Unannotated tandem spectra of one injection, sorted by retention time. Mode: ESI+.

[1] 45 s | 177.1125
81.0343   100
108.0457   15
119.0505   62
120.0821   20
121.0868   29
123.0822   29
140.1053   15
145.0916   26
152.0736   25
153.9225   36
158.9581   28
161.0642   22
162.0378   24
177.1113   79

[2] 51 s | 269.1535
82.0721   55
85.0311   39
88.0381   39
101.0613   100
103.0403   47
104.0370   47
110.0727   50
126.0964   38
128.0706   34
132.0501   41
135.0888   39
142.0912   36
151.0969   34
153.0408   38
156.0288   36
161.0817   38
165.0204   41
166.0562   53
168.0695   43
169.1029   43
182.0820   63
183.0306   55
186.9775   33
193.0743   37
198.1227   39
204.9828   34
206.9776   46
207.1305   33
209.1115   42
221.9918   43
224.0943   36
233.0809   33
253.0578   43
253.1210   91
264.9204   37
267.1369   42

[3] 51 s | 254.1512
81.0364   33
85.0679   42
85.1000   38
87.0467   39
88.0409   33
115.0804   32
121.0773   32
125.0709   34
139.0374   41
142.1047   35
149.0689   34
151.0785   38
154.0854   90
163.0341   34
164.0700   32
188.0892   32
190.0881   67
191.0303   37
192.0668   100
194.0983   43
195.1176   67
197.1250   41
203.0924   42
209.1026   35
211.1035   61
212.1443   42
217.0904   34
221.1196   41
224.0960   37
227.1103   39
235.1101   32
237.0961   34
237.1242   35
238.0725   39
238.1103   71
247.1349   39

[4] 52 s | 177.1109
81.0331   100
82.0061   9
82.0394   13
83.0489   5
89.0592   14
90.0640   11
92.9841   8
100.0204   10
101.0593   10
112.9911   9
118.0262   12
124.1116   9
130.0918   10
131.0024   12
137.1083   9
146.9586   6
148.1024   10
177.1108   27

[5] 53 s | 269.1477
95.0511   5
110.0708   3
115.9946   5
120.0649   6
124.1110   4
125.0694   4
130.0064   4
131.0627   3
134.0599   3
138.0731   3
150.0903   4
156.0710   4
157.0805   4
157.1116   4
159.1130   3
160.0773   6
167.0536   4
168.0442   4
169.0948   7
179.1220   5
181.0898   4
192.0740   4
207.0892   4
209.0794   4
209.1330   4
217.0744   4
220.9742   6
223.1579   4
225.1810   4
236.1024   4
249.0838   5
251.0734   4
251.0970   4
251.1456   4
252.0928   3
269.1497   100

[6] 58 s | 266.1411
88.0409   41
109.1055   37
110.0945   45
123.0672   42
128.0714   38
136.0833   44
137.0734   41
138.0565   45
139.0070   39
140.0730   39
143.1182   39
152.0693   72
157.9983   69
162.0517   42
162.0727   49
164.0711   35
166.0886   92
168.0657   100
171.0243   38
174.0945   39
186.0969   45
187.0722   41
190.0873   39
200.0468   38
202.0924   46
205.1351   44
212.1022   37
216.0437   37
219.1473   35
220.1024   45
221.1240   39
222.1459   39
233.1192   35
249.1458   35
260.0326   76
260.0561   51

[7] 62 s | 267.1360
90.0577   13
101.0596   9
110.0735   14
121.0667   6
127.1124   5
130.0674   5
133.0611   7
137.0554   5
137.0887   6
150.1035   5
161.0584   5
162.0910   12
163.0736   5
166.0849   12
171.0732   6
174.0514   6
175.1243   9
182.0851   5
183.1096   6
187.0003   5
190.0845   5
194.1573   5
202.0523   7
204.1083   7
205.0194   11
207.1143   7
208.0603   6
220.0940   7
221.1329   8
222.0968   6
223.1083   6
230.0435   9
248.1329   7
249.0769   5
252.1400   5
267.1361   100

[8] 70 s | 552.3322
110.0753   5
120.1161   7
136.1114   5
148.0594   6
154.1283   6
155.0130   5
155.0411   4
172.1342   26
173.1330   6
188.0684   8
196.1147   5
205.0902   5
210.0837   14
228.0899   24
246.1014   71
247.1015   7
248.1071   6
264.1138   9
305.0459   7
323.0554   4
345.2130   6
353.2144   8
356.0664   6
364.1571   5
364.2044   6
380.2329   5
381.2048   58
381.4356   6
382.2086   24
384.0959   6
399.2200   100
400.2168   27
401.2123   8
405.6720   5
537.3346   4
552.3260   20

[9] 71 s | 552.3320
137.0972   6
138.0559   3
146.0595   3
154.1226   4
158.0774   2
160.0194   3
172.1336   39
173.1370   10
188.0645   4
205.0953   4
210.0808   11
212.0601   3
228.0844   6
246.1030   28
249.0620   3
250.1021   2
251.0938   3
254.1484   4
267.0984   2
338.2396   3
360.0048   3
363.1971   3
377.1979   2
378.1486   3
380.1668   3
381.2056   45
382.2090   13
384.1497   6
385.1371   2
399.1691   3
399.2168   100
400.2180   12
401.2137   5
454.1857   3
534.3224   2
552.3297   12

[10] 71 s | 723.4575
154.1223   5
156.1278   3
172.1317   26
194.1101   6
210.0815   16
228.0929   20
229.0949   4
246.1014   36
363.1905   5
378.0980   3
381.2070   50
382.0700   3
382.1875   13
382.2087   11
383.1258   3
383.2013   8
385.2216   3
396.1250   3
399.2148   100
399.4061   3
400.2181   27
401.2205   7
403.1913   4
403.2220   3
433.1421   4
535.2068   3
536.9915   3
552.2458   3
552.3309   74
553.1736   3
553.3354   17
554.3334   9
556.3256   8
590.2722   9
594.2665   5
720.2689   3

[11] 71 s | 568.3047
149.0039   9
172.1308   30
173.1334   9
177.0238   7
199.0669   6
200.0698   7
207.0148   7
218.0824   5
228.1209   5
241.0826   5
261.1008   6
267.2116   5
323.1532   6
335.1057   7
336.1762   8
351.1696   7
352.1914   5
353.1934   17
354.1903   9
367.1568   6
379.1695   100
380.1731   25
383.2368   11
396.1662   16
397.1075   5
397.1779   94
398.1774   30
399.1768   7
400.1233   7
400.1788   9
401.2106   8
413.1149   7
418.0647   7
454.0286   6
558.2124   6
566.3039   6

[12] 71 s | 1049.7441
113.0695   2
154.1223   7
172.1307   9
194.1158   100
195.1203   2
196.1254   5
250.8691   2
298.1076   2
315.9620   3
333.3586   2
345.9476   3
365.2415   100
366.2433   16
367.2457   6
398.1919   2
419.1763   3
425.2123   3
426.9353   2
471.1243   2
536.3629   8
537.3643   5
538.3687   3
579.7081   3
617.0206   3
662.2173   2
706.6727   2
707.2972   3
781.2788   2
808.3029   2
876.2276   2

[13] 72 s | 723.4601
146.0561   3
155.1301   3
172.1301   6
194.1132   4
200.1523   3
203.1297   3
210.0797   4
228.0936   17
246.1039   33
264.1143   7
268.9849   2
295.1010   3
310.0461   2
319.0542   3
333.7767   4
363.1987   3
364.1741   6
381.1331   3
381.2091   61
382.2030   13
383.1986   3
399.2161   100
400.2217   11
470.2951   3
532.2120   4
534.2963   3
549.1759   3
550.2953   3
552.2521   3
552.3304   71
553.2456   5
553.3453   15
554.1786   5
554.3502   5
590.2870   6
591.3091   6

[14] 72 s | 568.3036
136.0624   9
172.1347   36
173.1318   7
182.0555   7
188.0697   8
189.1259   5
199.0631   8
208.0468   7
210.0576   6
218.0781   5
228.0675   17
234.1053   5
244.0651   12
249.0663   5
269.0540   6
323.1582   18
338.1808   5
349.1658   5
351.1585   9
353.1901   29
364.0140   5
368.1428   6
371.1929   5
379.1696   68
380.0936   5
380.1664   10
381.1916   5
396.1308   5
396.1734   7
397.1785   100
398.1817   27
399.1794   8
413.1681   5
531.2853   5
539.3116   5
568.3105   10

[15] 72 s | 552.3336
137.1010   4
143.0596   4
154.1273   3
172.1335   58
173.1365   9
188.0715   8
205.1012   9
210.0795   7
211.0812   4
225.1010   3
228.0905   18
246.1015   45
247.1020   5
247.9935   4
248.1131   9
264.0820   4
264.1060   5
273.0682   4
275.0825   4
295.1282   4
328.0868   4
342.0975   5
351.1405   4
364.1898   7
366.1658   4
380.1336   9
381.0930   6
381.2066   57
382.2114   13
383.1902   6
393.0827   3
398.1737   4
399.2173   100
400.2165   29
534.0884   4
552.3300   31

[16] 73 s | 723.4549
154.1252   4
172.1326   13
194.1110   4
204.0872   3
205.1201   4
210.0808   5
211.0914   3
228.0918   15
229.1030   3
246.1019   20
247.1047   3
248.0939   3
250.0917   2
264.1115   5
290.0626   3
315.1641   3
330.0088   4
354.4160   3
381.2070   58
382.1769   4
382.2140   10
383.1885   3
396.1359   4
399.2171   100
400.2213   22
401.2264   3
403.2100   3
534.3312   3
549.2655   4
552.3324   61
553.0467   3
553.3374   25
556.3255   3
590.2822   3
591.3034   4
672.2838   4

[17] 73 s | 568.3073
137.0962   5
150.0084   5
154.1263   13
169.1359   5
172.1326   59
196.0453   5
210.0534   5
226.0404   5
228.0696   9
237.1587   5
244.0693   8
254.1356   6
263.0742   6
307.0782   5
323.0375   5
323.1637   8
335.1821   11
336.1672   7
348.1084   5
351.1997   5
353.1942   16
361.1623   8
363.1409   6
367.1160   5
379.1653   46
380.1736   21
396.1746   9
396.4153   8
397.1758   100
398.1478   9
398.1821   29
399.1826   11
414.1833   6
426.5048   6
539.2013   5
568.3087   5

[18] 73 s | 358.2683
128.1043   3
137.0944   6
138.1020   2
145.1430   2
154.1222   25
155.1265   3
172.1014   3
172.1335   100
173.1381   11
187.1433   28
187.1843   5
188.1456   4
342.1564   2

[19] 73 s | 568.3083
154.1203   14
161.8981   6
171.0724   4
172.1338   50
173.1352   5
178.0311   4
180.0639   4
181.0545   8
211.0586   5
217.0687   4
228.0691   6
230.1239   4
238.0820   6
238.1196   4
243.0968   5
244.0695   6
304.0267   6
309.2010   5
323.1599   8
335.1804   8
336.1687   4
351.1660   6
352.1537   4
353.1859   11
354.1918   5
365.2275   4
373.1347   4
377.1430   5
377.1841   4
379.1693   34
380.1667   7
395.1779   5
397.1776   100
398.1848   24
399.1814   17
456.1069   4

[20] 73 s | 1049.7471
172.1416   5
194.1156   100
195.1192   9
196.1186   3
227.0739   3
248.9842   4
249.0561   3
274.0909   3
279.0623   3
298.0213   3
365.2404   94
366.2447   14
367.2531   4
376.2047   3
391.0117   4
504.4569   3
536.3835   22
541.1379   5
610.2434   3
646.1931   4
657.1049   4
673.2294   3
677.1656   3
677.2369   5
684.1036   3
702.2756   3
704.6833   4
707.1423   3
707.4827   5
708.4728   4
727.1474   3
753.9887   3
817.7925   3
863.1882   3
887.2273   4
911.1095   4

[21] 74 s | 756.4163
159.0409   15
172.1330   48
188.0234   9
236.0864   10
246.1031   54
279.0652   15
299.1110   10
357.0267   9
363.1852   10
365.1911   10
381.2014   27
396.1560   9
399.2097   12
400.2180   15
413.1398   13
414.1692   100
414.3186   10
417.1009   11
419.1480   9
420.1536   9
432.1775   22
477.0055   12
482.1286   14
501.7332   11
545.0448   9
549.2893   9
552.3284   19
553.3356   15
582.3011   14
583.2463   15
585.0611   10
585.2968   65
586.3173   11
587.3036   12
588.1165   9
588.2722   12

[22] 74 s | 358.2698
86.0952   5
119.0866   2
137.0992   11
145.1375   5
154.1239   15
155.1248   2
172.0889   2
172.1340   100
173.1382   13
177.1087   2
186.8548   3
187.1470   22
188.0428   3
194.0506   2

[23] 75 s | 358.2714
128.1074   2
137.0988   6
145.1317   4
154.1216   14
172.1019   3
172.1332   100
173.1359   6
187.1438   21
188.1546   4
237.2010   3

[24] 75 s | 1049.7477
172.1323   16
194.1151   100
194.7818   3
195.1216   8
196.1207   3
214.1081   3
224.9941   4
235.1438   3
239.9095   3
250.0521   3
298.9190   3
331.0348   3
355.0994   4
364.8642   3
365.2432   99
366.2472   21
368.1557   3
394.9731   4
438.0963   3
475.1576   5
479.1034   3
501.1413   3
514.2584   3
536.3636   21
537.0427   4
559.0944   3
627.3781   3
628.1433   3
668.2690   3
672.2073   3
681.9727   3
691.1892   3
705.3132   3
739.1581   3
1046.4329   3
1048.2214   3

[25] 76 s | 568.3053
149.0054   9
154.1188   12
172.1324   61
173.1331   12
178.0365   4
189.0791   8
196.0415   4
210.0543   5
228.0680   29
240.0957   4
242.0669   4
244.0612   6
261.1094   4
287.0909   4
288.1271   5
323.1549   11
333.1758   6
335.1802   9
349.1853   6
351.1819   5
353.1622   5
353.1911   11
377.1728   7
379.1714   35
380.1485   5
380.1719   7
395.0056   5
396.1727   8
397.1771   100
397.2408   9
398.1287   7
398.1818   25
399.1826   20
401.1716   9
415.1744   5
549.2839   5

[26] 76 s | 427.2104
135.0929   5
136.1147   5
154.1258   46
155.1231   11
158.0947   6
167.1197   6
172.1050   7
172.1339   100
173.1388   12
188.0176   6
193.0168   5
210.0790   11
246.1014   22
253.0996   6
254.1611   5
255.0958   5
256.0947   6
257.1288   7
274.0314   6
274.1226   7
290.0888   5
359.0997   5
363.1945   10
379.0422   6
381.1511   6
381.2151   16
382.2066   8
390.0274   5
395.7003   6
399.2077   29
400.2184   8
408.1382   5
412.1861   5
424.1676   5
425.1534   5
427.2119   6

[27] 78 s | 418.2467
137.0946   17
138.0971   7
154.1226   20
155.1267   7
156.1139   10
162.0845   6
172.1019   7
172.1326   100
173.1341   16
188.0762   5
194.1120   7
205.0981   7
209.0952   11
213.0920   8
223.0515   5
245.0387   6
245.1219   5
246.1832   7
247.1121   8
248.1537   5
250.1113   7
251.1031   5
259.0822   6
261.1432   9
273.0899   5
286.1636   5
302.0618   8
337.0811   5
353.1543   9
355.1879   7
372.2327   6
398.1478   7
401.1486   7
416.1684   14
416.2592   5

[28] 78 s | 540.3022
128.0695   7
136.1130   6
137.0992   7
154.1169   10
164.0144   6
170.0515   7
172.1323   100
173.1351   34
183.0802   6
188.0703   8
194.1182   13
215.0202   8
231.0666   7
234.0638   15
236.0741   6
262.1130   7
272.1351   7
283.1298   6
285.1415   6
335.1527   6
342.1054   7
351.0494   8
367.0983   6
367.1281   7
368.1252   7
369.1066   10
369.1725   9
369.2436   6
370.1097   11
370.1722   11
385.2363   6
387.0788   6
387.1780   23
388.1790   12
423.1454   6
523.0951   7

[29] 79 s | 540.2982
137.1011   5
154.1238   43
155.1042   9
167.0918   6
170.0470   5
172.1329   100
174.1344   6
188.0741   5
193.0453   5
194.1049   5
195.0075   6
195.1261   7
199.0726   5
231.1109   5
234.0600   6
236.1279   5
252.0788   6
266.1063   5
271.0598   5
286.1405   6
350.0189   6
364.7971   8
366.1660   5
367.2263   5
369.1694   12
369.2598   7
370.1806   7
372.1754   5
385.2340   5
387.1770   19
388.1801   7
391.0828   7
521.2000   6
525.1949   5
528.9465   6
540.3029   8

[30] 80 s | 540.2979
123.0542   3
138.0219   3
138.0985   4
154.1219   15
172.1331   100
173.1355   18
188.0688   4
194.1128   6
195.1255   4
198.0467   4
210.0802   3
216.0511   3
234.0693   7
240.0903   4
253.0810   4
255.0964   3
294.1070   3
321.1673   4
324.1552   4
353.1978   3
367.1046   8
369.1043   3
369.1679   23
370.1131   4
370.2635   3
371.1172   6
384.2463   3
385.2398   3
387.1815   27
388.1927   5
389.0927   4
399.2153   3
405.1561   3
427.0597   4
520.7167   3
540.2924   9

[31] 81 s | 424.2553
99.0455   3
137.0695   5
154.0970   4
154.1217   31
155.1279   3
156.0669   4
172.1328   100
173.1124   3
173.1363   12
184.0989   4
188.0731   3
203.0711   3
206.0826   3
216.1067   6
220.0664   2
228.0885   5
236.0877   3
246.1087   6
251.0637   2
251.1337   8
252.0783   3
253.1550   6
261.1306   3
264.1049   3
265.0692   3
272.1261   2
305.1194   3
323.1231   3
360.1357   2
363.1944   5
381.1884   8
381.2078   8
399.2153   7
407.1840   3
409.1186   4
422.1809   7

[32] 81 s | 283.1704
83.0616   7
103.0419   10
119.0350   8
119.0844   11
121.0848   10
125.0720   8
129.0996   7
137.0930   7
140.0718   8
147.0709   10
154.1211   15
158.0838   9
170.0444   8
172.1354   100
182.0874   10
182.1172   9
183.1119   17
188.1108   13
208.0945   11
217.1316   9
221.0624   13
224.0931   16
228.1145   9
234.9745   12
239.0726   10
245.0838   17
245.1443   10
265.1185   10

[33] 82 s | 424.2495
109.0990   3
120.0760   3
137.0967   4
145.0998   3
147.9746   5
148.1115   3
150.0354   3
154.1241   22
155.1266   14
172.1325   100
173.1396   13
175.1255   4
185.1117   3
188.0710   3
199.0434   4
210.0757   3
221.9772   3
226.0408   5
226.1107   3
227.1079   3
228.0916   3
246.1008   9
251.0660   3
253.1456   3
255.1234   3
264.0285   3
276.0908   4
286.0067   6
306.0616   4
318.1628   5
336.1137   3
352.1063   4
378.0626   3
380.0992   4
381.2045   10
399.2165   12

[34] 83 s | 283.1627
87.0448   7
122.0561   8
123.0764   7
125.0725   10
137.0920   17
152.0439   10
154.1242   8
155.1370   14
159.0889   11
172.1109   9
172.1339   100
183.1126   6
218.1025   8
220.0604   7
220.0930   8
234.9714   5
265.1566   7
266.0559   12
266.1022   8
267.0988   11
281.1943   6
283.1665   89

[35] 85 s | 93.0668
77.0392   13
91.0544   18
93.0701   100

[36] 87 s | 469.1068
81.0317   2
93.0706   2
137.1041   3
154.1231   34
164.0380   2
168.0613   3
172.1324   100
173.1361   13
174.1375   4
239.1076   3
253.1039   2
279.1359   3
290.0906   2
296.1218   2
297.0287   3
298.1097   3
301.1791   2
326.1187   3
329.0329   2
331.0333   2
366.1113   2
399.2227   2
425.2361   2
466.1641   2
466.2475   2

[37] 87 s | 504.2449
137.0960   13
138.0524   7
154.1257   27
172.1324   100
173.1378   10
187.1046   6
188.0672   4
205.1008   6
233.1010   7
261.1324   4
276.0031   5
332.2094   4
334.1229   5
336.0960   6
337.2000   7
344.0906   8
344.1454   5
355.0694   6
409.2447   4
412.1246   7
426.3196   7
465.1591   4
471.1877   4
473.1451   5
485.2241   5
502.1034   6
502.1645   5
502.2033   5

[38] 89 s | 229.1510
84.0480   4
86.0979   14
111.0587   4
116.0704   100
117.0411   6
131.0785   5
136.0773   7
153.0214   4
159.9670   6
163.9313   6
174.0405   6
182.0838   5
182.1104   6
184.1348   4
196.1039   6
210.1313   5
212.1293   4
224.9998   5
229.1532   59

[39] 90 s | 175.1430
84.0909   3
91.0581   4
95.0838   11
97.0935   4
109.1001   5
111.1091   2
119.0870   6
120.0879   5
121.0931   7
128.1335   2
136.1128   2
137.0967   20
138.0997   10
139.1030   38
140.1045   7
143.0567   2
144.0215   3
153.0181   3
154.1218   33
155.1253   30
156.0597   2
156.1283   100
157.1105   14
167.8417   2
172.1396   2
173.1363   22
175.1419   15

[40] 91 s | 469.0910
119.0884   3
137.0980   5
154.1237   21
155.1053   4
155.1302   2
164.0686   3
172.1337   100
173.1370   11
194.1257   3
281.1290   2
298.0972   2
299.1244   3
300.1457   2

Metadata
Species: Homo sapiens
Instrument: maXis impact HD
Extract: 90% ethanol-water
Material: stool (fecal swab)
Method: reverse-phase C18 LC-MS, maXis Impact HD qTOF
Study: American Gut Phase 1 - Metabolomics
Accession: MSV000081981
